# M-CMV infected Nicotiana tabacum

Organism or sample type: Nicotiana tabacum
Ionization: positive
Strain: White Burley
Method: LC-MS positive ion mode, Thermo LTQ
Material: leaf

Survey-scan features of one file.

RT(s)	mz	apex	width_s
317	723.6	4.0e4	3
317	719.4	3.0e4	3
317	617.2	2.7e4	9
317	272.2	2.4e4	4
317	669.2	2.2e4	2
317	988.4	2.1e4	5
317	676.5	1.4e4	4
317	673.4	6.1e4	2
317	384.3	4.0e4	4
317	159.0	3.5e4	10
317	278.3	2.6e4	3
317	681.9	2.6e4	3
317	385.3	2.1e4	5
317	806.8	2.1e4	4
317	637.8	2.0e4	7
317	636.6	1.9e4	2
317	956.6	1.7e4	14
317	390.6	1.5e4	4
317	394.0	1.5e4	3
317	491.5	1.5e4	3
317	836.6	1.4e4	4
317	889.0	1.4e4	6
317	785.6	1.4e4	7
317	680.6	1.4e4	6
317	497.5	1.4e4	2
318	905.1	4.2e4	4
318	354.4	3.0e4	9
318	706.1	3.0e4	2
318	852.1	3.0e4	5
318	642.7	2.9e4	4
318	665.7	2.4e4	2
318	389.4	2.2e4	2
318	880.0	2.0e4	2
318	615.2	1.9e4	4
318	263.4	1.8e4	2
318	685.4	1.8e4	4
318	268.4	1.6e4	4
318	841.9	1.6e4	4
318	93.9	1.5e4	3
318	242.2	1.5e4	5
318	961.3	1.5e4	4
318	714.6	1.4e4	5
318	769.7	1.3e4	4
318	230.2	2.3e4	5
318	906.9	2.1e4	6
318	536.4	2.0e4	4
318	267.3	1.8e4	5
318	193.1	1.6e4	5
318	869.0	1.6e4	4
318	920.7	1.4e4	5
318	918.8	1.3e4	6
318	643.4	2.4e4	4
318	832.7	2.3e4	8
318	738.3	1.8e4	4
318	924.6	1.5e4	8
318	817.8	1.4e4	13
319	526.8	6.7e4	2
319	317.4	6.5e4	2
319	743.5	5.8e4	1
319	605.0	3.4e4	2
319	599.4	3.2e4	3
319	601.6	2.7e4	7
319	640.6	2.3e4	2
319	598.3	2.0e4	4
319	635.9	1.9e4	5
319	220.2	1.7e4	13
319	877.2	1.5e4	3
319	618.5	4.5e4	2
319	570.8	4.3e4	2
319	602.0	2.5e4	3
319	957.8	2.1e4	5
319	595.6	1.7e4	7
319	999.6	1.5e4	4
319	569.7	1.5e4	4
319	556.4	1.5e4	3
319	687.1	1.4e4	3
319	675.8	1.3e4	5
320	623.5	3.2e4	11
320	576.1	2.9e4	3
320	492.3	2.7e4	2
320	378.3	1.6e4	5
320	928.3	1.6e4	7
320	583.1	1.4e4	4
320	292.6	2.8e4	3
320	997.4	1.9e4	6
320	483.5	1.7e4	1
320	884.9	2.4e4	10
320	978.6	2.2e4	4
320	833.8	2.1e4	5
320	887.6	2.0e4	3
320	996.8	1.6e4	11
321	522.9	3.5e4	2
321	670.8	2.5e4	6
321	828.8	1.7e4	7
321	347.4	1.6e4	3
321	814.5	1.4e4	3
321	315.3	4.6e4	4
321	855.1	3.5e4	5
321	421.5	3.4e4	2
321	619.5	2.2e4	7
321	891.9	2.0e4	4
321	837.9	1.9e4	9
321	873.0	1.8e4	13
321	923.9	1.8e4	8
321	873.9	1.8e4	5
321	641.6	1.7e4	15
321	637.6	1.5e4	4
322	879.4	2.6e4	7
322	957.5	2.6e4	5
322	851.8	2.3e4	4
322	244.2	2.0e4	5
322	685.7	1.9e4	3
322	949.6	1.8e4	15
322	801.7	1.7e4	3
322	718.5	1.5e4	4
322	585.2	1.4e4	4
322	188.2	1.4e4	4
322	196.9	1.3e4	4
322	358.2	1.3e4	6
322	259.3	1.3e4	3
322	200.2	3.7e4	3
322	874.8	2.5e4	3
322	850.8	2.3e4	9
322	568.4	2.3e4	4
322	892.4	2.2e4	3
322	721.6	2.0e4	4
322	960.0	1.9e4	3
322	893.9	1.9e4	3
322	900.7	1.7e4	5
322	365.5	1.6e4	5
322	807.8	1.6e4	5
322	867.4	1.6e4	6
322	818.6	1.4e4	7
322	212.2	1.4e4	3
322	934.9	1.4e4	5
323	352.2	5.1e4	2
323	902.5	3.2e4	6
323	319.3	3.1e4	2
323	313.3	2.9e4	7
323	353.3	2.6e4	3
323	225.2	2.5e4	3
323	122.3	2.5e4	3
323	276.3	2.2e4	4
323	981.7	2.2e4	4
323	634.7	1.9e4	3
323	892.8	1.9e4	3
323	991.7	1.8e4	4
323	943.6	1.7e4	7
323	980.5	1.5e4	2
323	871.7	1.3e4	3
323	308.3	4.8e4	3
323	550.9	3.9e4	3
323	264.1	2.7e4	2
323	388.1	2.6e4	2
323	369.4	2.5e4	3
323	390.3	1.8e4	6
323	697.3	1.8e4	3
323	216.1	1.8e4	3
323	387.3	1.7e4	2
323	822.5	1.6e4	4
323	395.5	1.6e4	10
323	915.7	1.4e4	3
323	839.6	1.3e4	7
323	870.8	1.3e4	3
323	393.5	1.3e4	7
324	767.2	6.6e4	2
324	311.3	3.1e4	3
324	834.8	2.7e4	5
324	676.9	2.2e4	3
324	908.6	1.7e4	6
324	927.7	3.4e4	5
324	312.3	2.9e4	4
324	880.7	2.7e4	1
324	359.8	1.9e4	4
324	948.9	1.6e4	7
324	974.7	1.6e4	4
324	808.8	1.5e4	5
324	302.5	6.1e4	4
324	776.6	3.8e4	4
324	160.4	2.7e4	6
324	720.3	2.1e4	3
324	950.5	2.0e4	3
324	506.4	1.5e4	3
324	717.5	1.4e4	2
325	231.3	5.7e4	2
325	853.9	5.5e4	40
325	579.3	5.1e4	3
325	903.5	5.1e4	6
325	878.4	5.0e4	5
325	233.3	4.7e4	1
325	902.0	4.6e4	6
325	215.3	3.6e4	2
325	317.4	3.5e4	5
325	179.3	2.7e4	2
325	876.7	2.7e4	7
325	245.4	2.3e4	2
325	784.6	2.1e4	6
325	371.4	2.1e4	5
325	644.6	2.0e4	2
325	718.9	2.0e4	2
325	816.8	2.0e4	5
325	676.5	1.8e4	4
325	229.2	1.7e4	3
325	189.3	1.6e4	3
325	591.3	1.6e4	5
325	542.6	1.5e4	2
325	373.5	1.5e4	3
325	147.2	1.4e4	3
325	101.0	1.4e4	18
325	386.4	1.4e4	3
325	970.7	1.3e4	4
325	678.2	1.3e4	4
325	628.5	6.9e4	2
325	860.7	4.4e4	5
325	465.1	3.0e4	3
325	639.8	2.2e4	5
325	975.6	2.1e4	3
325	979.7	1.5e4	4
325	626.2	1.5e4	3
325	684.5	1.4e4	5
326	648.5	5.6e4	9
326	479.9	4.2e4	2
326	518.5	3.7e4	4
326	600.6	3.0e4	3
326	977.1	2.2e4	4
326	396.6	2.1e4	4
326	787.0	2.0e4	2
326	885.5	1.9e4	2
326	785.7	1.9e4	3
326	713.6	1.6e4	5
326	936.0	1.6e4	7
326	588.8	1.6e4	6
326	714.4	1.3e4	2
326	297.3	6.1e4	4
326	911.8	3.3e4	9
326	540.4	2.9e4	2
326	671.9	1.9e4	4
326	476.5	1.8e4	2
326	617.7	1.7e4	2
326	665.8	1.5e4	3
326	916.6	1.5e4	2
326	940.6	1.4e4	9
326	982.0	1.4e4	2
326	923.4	1.4e4	5
326	662.7	1.4e4	4
326	300.3	4.9e4	9
326	882.8	4.3e4	3
326	861.8	2.7e4	4
326	819.6	2.7e4	3
326	881.1	2.3e4	2
326	856.3	2.0e4	6
326	405.5	1.6e4	2
326	400.1	1.5e4	2
326	994.9	1.5e4	12
326	893.7	1.3e4	2
327	907.8	4.2e4	2
327	871.8	1.8e4	3
327	314.1	5.2e4	2
327	319.4	3.6e4	6
327	298.3	2.7e4	3
327	970.0	2.4e4	4
327	952.6	2.2e4	5
327	941.6	1.8e4	4
327	888.6	1.8e4	4
327	959.7	1.6e4	5
327	841.8	1.5e4	3
327	966.8	1.5e4	6
327	961.0	1.4e4	3
327	258.2	1.4e4	5
327	936.5	1.3e4	3
327	214.3	1.3e4	3
328	696.4	5.9e4	2
328	698.3	2.8e4	6
328	705.8	2.2e4	3
328	765.7	2.1e4	2
328	926.0	1.9e4	5
328	886.7	4.5e4	4
328	332.2	3.8e4	2
328	854.9	3.2e4	4
328	885.7	3.1e4	4
328	336.2	2.4e4	2
328	999.6	1.9e4	3
328	704.7	1.5e4	1
328	937.9	1.4e4	2
329	762.6	3.1e4	4
329	645.7	2.6e4	4
329	880.6	2.5e4	6
329	367.3	2.4e4	2
329	633.4	2.1e4	2
329	605.3	2.1e4	2
329	980.1	1.6e4	11
329	349.4	1.4e4	6
329	397.1	5.8e4	2
329	321.4	5.5e4	2
329	877.8	5.0e4	5
329	299.3	4.3e4	2
329	628.2	4.3e4	2
329	631.1	3.7e4	2
329	338.2	2.6e4	2
329	624.6	2.4e4	2
329	625.5	2.4e4	2
329	602.5	2.2e4	6
329	946.6	1.8e4	6
329	465.3	1.7e4	2
329	573.4	1.4e4	3
329	904.5	7.1e4	8
329	627.5	4.4e4	2
329	215.3	4.3e4	2
329	903.8	4.2e4	2
329	233.3	4.0e4	2
329	231.3	3.0e4	2
329	320.4	2.9e4	4
329	977.5	2.3e4	6
329	611.3	2.3e4	2
329	179.2	2.3e4	2
329	574.9	2.0e4	2
329	945.3	1.7e4	10
329	406.3	1.7e4	3
329	717.8	1.7e4	4
329	617.4	1.6e4	3
329	133.1	1.6e4	1
329	971.0	1.4e4	4
329	714.1	1.3e4	8
330	978.2	3.6e4	3
330	926.6	1.9e4	7
330	608.6	1.9e4	2
330	988.1	1.3e4	4
330	619.5	3.7e4	2
330	618.7	2.9e4	2
330	845.7	2.9e4	3
330	906.5	2.5e4	6
330	640.6	2.3e4	7
330	953.7	2.2e4	3
330	936.1	1.9e4	3
330	829.8	1.8e4	3
330	363.0	1.7e4	4
330	938.9	1.4e4	5
330	972.8	1.3e4	3
330	745.7	4.8e4	3
330	393.3	4.5e4	3
330	856.8	1.7e4	7
330	522.6	1.6e4	3
330	228.3	1.5e4	5
331	318.2	5.4e4	5
331	878.0	4.5e4	4
331	854.6	3.4e4	4
331	555.9	2.0e4	3
331	721.9	2.0e4	5
331	766.8	1.9e4	2
331	392.3	1.8e4	3
331	919.9	1.6e4	4
331	767.7	1.5e4	5
331	792.8	1.4e4	2
331	601.5	5.9e4	3
331	600.5	4.7e4	3
331	546.7	3.0e4	3
331	672.1	2.9e4	5
331	637.7	2.7e4	2
331	590.5	2.6e4	2
331	876.0	2.5e4	6
331	722.7	2.4e4	2
331	583.6	2.3e4	4
331	328.4	2.2e4	3
331	913.4	2.2e4	5
331	685.8	2.2e4	2
331	683.7	1.9e4	4
331	639.8	1.9e4	3
331	823.9	1.9e4	11
331	802.8	1.8e4	8
331	595.6	1.7e4	3
331	361.7	1.7e4	3
331	584.8	1.6e4	5
331	821.6	1.6e4	3
331	840.1	1.4e4	13
331	407.5	1.4e4	2
332	677.7	7.3e4	3
332	723.8	4.3e4	2
332	847.8	4.3e4	3
332	539.5	3.0e4	2
332	326.3	2.8e4	3
332	718.4	2.3e4	2
332	286.5	2.2e4	2
332	423.4	2.2e4	3
332	671.7	1.6e4	4
332	953.9	1.5e4	3
332	947.4	1.3e4	4
332	296.0	4.0e4	8
332	371.3	2.8e4	2
332	375.4	2.5e4	2
332	458.5	2.1e4	3
332	502.5	2.1e4	2
332	933.1	1.8e4	4
332	798.8	1.7e4	7
332	890.8	1.7e4	5
332	691.7	1.6e4	3
332	463.4	1.5e4	2
332	979.5	1.4e4	3
332	893.7	1.4e4	8
332	962.4	1.4e4	8
333	542.6	6.2e4	2
